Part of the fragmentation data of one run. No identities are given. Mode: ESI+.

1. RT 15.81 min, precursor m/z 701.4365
119.0849 36
184.0720 169
185.0803 38
206.8893 37
223.0556 44
591.4479 36
647.3428 35
671.3793 39
699.6233 46
701.4314 999

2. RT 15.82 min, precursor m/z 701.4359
135.0803 13
147.0842 12
184.0720 87
226.9427 12
255.1522 17
463.1317 12
497.2758 13
591.4464 19
671.3812 35
699.4842 12
701.4276 999

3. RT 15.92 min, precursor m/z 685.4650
216.9206 892
237.1185 999
244.7668 827
287.0770 827
345.0392 967
488.3242 859
665.4683 849

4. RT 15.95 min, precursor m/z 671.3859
132.1086 8
137.0990 8
182.0892 12
237.1116 10
238.1180 8
251.1199 8
267.1278 9
671.3814 999

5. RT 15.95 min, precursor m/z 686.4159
133.1034 960
167.0551 855
173.0979 912
211.1425 788
627.5424 999
683.5617 903

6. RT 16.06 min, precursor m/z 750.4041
127.9631 34
156.9628 42
165.0536 40
251.0971 56
252.8744 41
475.2144 85
653.3392 45
693.3538 56
695.3443 59
709.3773 999
710.3805 460
711.3824 478
712.3824 80
750.4037 39

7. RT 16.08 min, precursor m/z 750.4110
123.0413 19
148.9983 20
437.2421 19
453.2355 30
475.2227 25
693.3547 18
694.3403 20
695.3525 35
709.3808 999
710.3830 382
711.3779 441
712.3904 141
713.3760 20
750.4149 29

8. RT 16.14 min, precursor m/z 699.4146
175.1154 40
193.0824 44
251.1284 45
379.1682 35
437.1914 34
511.2572 51
697.6021 37
699.4115 999

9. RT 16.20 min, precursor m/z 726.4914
479.2336 28
496.2710 28
535.3002 46
536.3027 24
591.3530 147
592.3635 37
608.3878 27
647.4222 248
648.4252 169
649.4358 39
685.3509 51
685.4343 999
686.4382 476
687.4445 144

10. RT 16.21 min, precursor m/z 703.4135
277.0619 52
483.2228 109
645.3613 129
646.3747 50
647.3510 58
655.3497 46
671.3810 999
672.3824 497
673.3945 97
685.4053 155
686.3976 50
700.4141 41
701.4331 301
703.4081 280

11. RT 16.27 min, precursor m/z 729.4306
134.9851 45
253.1030 41
597.4873 45
619.4767 132
620.4841 51
647.3634 55
647.4163 38
683.4190 41
684.4108 44
685.4338 999
686.4345 507
687.4253 126
688.4285 62
729.4227 927

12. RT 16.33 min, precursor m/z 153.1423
96.0838 58
98.0855 80
111.0919 107
123.0919 70
125.1050 43
153.1392 999

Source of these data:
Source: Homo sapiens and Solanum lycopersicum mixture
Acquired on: maXis
Sample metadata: material: mixture of human serum (NIST SRM 1950), human fecal extracts and tomato seedling extract; extract: 70/30 methanol/water, SPE Oasis HLB; serum percent: 100
Project: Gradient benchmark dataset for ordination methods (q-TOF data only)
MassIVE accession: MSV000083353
